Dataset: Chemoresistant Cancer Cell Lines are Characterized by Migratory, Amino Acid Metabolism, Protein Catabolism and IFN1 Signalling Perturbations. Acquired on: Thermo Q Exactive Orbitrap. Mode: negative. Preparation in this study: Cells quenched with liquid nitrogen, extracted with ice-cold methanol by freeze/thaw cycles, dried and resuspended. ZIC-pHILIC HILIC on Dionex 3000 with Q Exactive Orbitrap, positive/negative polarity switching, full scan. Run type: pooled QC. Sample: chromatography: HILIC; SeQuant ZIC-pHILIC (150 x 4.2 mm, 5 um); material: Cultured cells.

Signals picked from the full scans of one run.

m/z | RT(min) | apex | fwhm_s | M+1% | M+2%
613.1594 | 14.62 | 6.1e5 | 6 | - | -
561.8899 | 14.62 | 5.3e5 | 15 | - | -
412.0140 | 14.62 | 4.8e5 | 14 | - | -
330.0521 | 14.63 | 1.3e6 | 13 | - | -
409.9952 | 14.63 | 1.3e6 | 12 | - | -
539.9858 | 14.63 | 9.5e5 | 15 | - | -
467.9545 | 14.63 | 9.4e5 | 15 | - | -
450.8127 | 14.63 | 9.2e5 | 20 | - | -
535.9441 | 14.63 | 7.5e5 | 13 | - | -
421.9929 | 14.63 | 5.5e5 | 13 | - | -
405.9623 | 14.63 | 5.2e5 | 19 | - | -
515.9596 | 14.63 | 5.0e5 | 9 | - | -
489.9362 | 14.63 | 4.3e5 | 12 | - | -
238.9026 | 14.63 | 3.8e5 | 25 | - | -
465.9564 | 14.65 | 1.2e6 | 15 | - | -
330.8799 | 14.65 | 1.2e6 | 31 | - | -
713.4728 | 14.65 | 7.8e5 | 29 | - | -
390.8352 | 14.65 | 6.6e5 | 21 | - | -
490.3056 | 14.65 | 6.5e5 | 25 | - | -
500.8157 | 14.65 | 6.0e5 | 26 | - | -
559.8929 | 14.65 | 5.5e5 | 15 | - | -
563.8886 | 14.65 | 5.2e5 | 33 | - | -
511.8996 | 14.65 | 5.0e5 | 5 | - | -
573.9174 | 14.65 | 4.5e5 | 9 | - | -
362.8967 | 14.65 | 4.1e5 | 15 | - | -
677.8859 | 14.65 | 3.8e5 | 5 | - | -
445.9717 | 14.66 | 3.2e6 | 15 | 13 | -
288.8868 | 14.66 | 3.1e6 | 31 | - | -
503.9303 | 14.66 | 1.7e6 | 15 | - | -
501.9325 | 14.66 | 1.6e6 | 12 | - | -
182.0583 | 14.66 | 1.6e6 | 15 | - | -
195.8105 | 14.66 | 1.3e6 | 9 | - | -
180.9517 | 14.66 | 9.4e5 | 13 | - | -
215.0669 | 14.66 | 7.9e5 | 12 | - | -
487.9381 | 14.66 | 7.5e5 | 13 | - | -
350.0222 | 14.66 | 7.0e5 | 15 | - | -
523.9153 | 14.66 | 6.9e5 | 15 | - | -
571.9202 | 14.66 | 6.6e5 | 15 | - | -
212.0145 | 14.66 | 5.5e5 | 10 | - | -
342.0524 | 14.66 | 5.3e5 | 13 | - | -
268.1034 | 14.66 | 4.9e5 | 10 | - | -
223.9040 | 14.66 | 4.8e5 | 8 | - | -
302.0171 | 14.66 | 4.8e5 | 16 | - | -
299.9718 | 14.66 | 4.5e5 | 15 | - | -
438.8414 | 14.66 | 4.3e5 | 24 | - | -
122.9848 | 14.66 | 4.0e5 | 10 | - | -
263.1343 | 14.66 | 3.8e5 | 12 | - | -
344.8483 | 14.68 | 2.8e6 | 24 | - | -
128.0325 | 14.68 | 1.5e6 | 8 | - | -
145.9987 | 14.68 | 1.3e6 | 11 | - | -
172.0223 | 14.68 | 7.6e5 | 13 | - | -
505.9274 | 14.68 | 7.0e5 | 15 | - | -
566.7870 | 14.68 | 4.9e5 | 13 | - | -
416.8595 | 14.68 | 4.1e5 | 24 | - | -
280.0094 | 14.68 | 3.9e5 | 14 | - | -
233.9966 | 14.68 | 3.9e5 | 10 | - | -
261.9989 | 14.68 | 3.8e5 | 9 | - | -
468.0861 | 14.68 | 3.8e5 | 11 | - | -
392.8539 | 14.70 | 2.9e6 | 27 | - | -
195.0506 | 14.70 | 2.9e6 | 15 | - | -
410.8195 | 14.70 | 2.8e6 | 23 | - | -
458.8255 | 14.70 | 2.2e6 | 29 | - | -
412.8165 | 14.70 | 2.1e6 | 22 | - | -
220.0320 | 14.70 | 1.5e6 | 16 | - | -
452.8103 | 14.70 | 8.2e5 | 15 | - | -
266.0407 | 14.70 | 7.9e5 | 14 | - | -
576.7402 | 14.70 | 6.6e5 | 19 | - | -
558.7745 | 14.70 | 6.6e5 | 14 | - | -
147.9958 | 14.70 | 5.9e5 | 11 | - | -
297.9753 | 14.70 | 5.8e5 | 17 | - | -
345.9812 | 14.70 | 5.5e5 | 15 | - | -
222.9153 | 14.70 | 4.8e5 | 30 | - | -
162.9669 | 14.70 | 3.7e5 | 9 | - | -
168.0427 | 14.71 | 2.7e6 | 16 | - | -
404.8034 | 14.71 | 1.9e6 | 18 | - | -
516.7831 | 14.71 | 1.6e6 | 17 | - | -
530.7316 | 14.71 | 6.8e5 | 19 | - | -
332.8770 | 14.71 | 4.9e5 | 35 | - | -
470.7752 | 14.73 | 2.0e6 | 18 | - | -
220.9182 | 14.73 | 1.5e6 | 30 | - | -
406.8015 | 14.73 | 7.4e5 | 23 | - | -
357.9311 | 14.73 | 6.8e5 | 12 | - | -
244.0326 | 14.73 | 6.7e5 | 14 | - | -
472.7727 | 14.73 | 5.4e5 | 19 | - | -
323.9992 | 14.73 | 4.7e5 | 16 | - | -
282.8742 | 14.73 | 4.4e5 | 24 | - | -
616.7330 | 14.73 | 4.2e5 | 10 | - | -
180.9430 | 14.73 | 3.7e5 | 12 | - | -
346.8452 | 14.74 | 2.1e6 | 22 | - | -
402.8067 | 14.74 | 2.0e6 | 19 | - | -
468.7783 | 14.74 | 1.8e6 | 15 | - | -
528.7336 | 14.74 | 1.3e6 | 17 | - | -
114.9360 | 14.74 | 1.3e6 | 17 | - | -
510.7685 | 14.74 | 9.3e5 | 17 | - | -
154.9280 | 14.74 | 8.8e5 | 11 | - | -
508.7719 | 14.74 | 8.0e5 | 17 | - | -
116.9342 | 14.74 | 6.9e5 | 20 | - | -
556.7764 | 14.74 | 5.4e5 | 13 | - | -
403.9396 | 14.74 | 5.1e5 | 15 | - | -
393.9067 | 14.74 | 4.9e5 | 20 | - | -
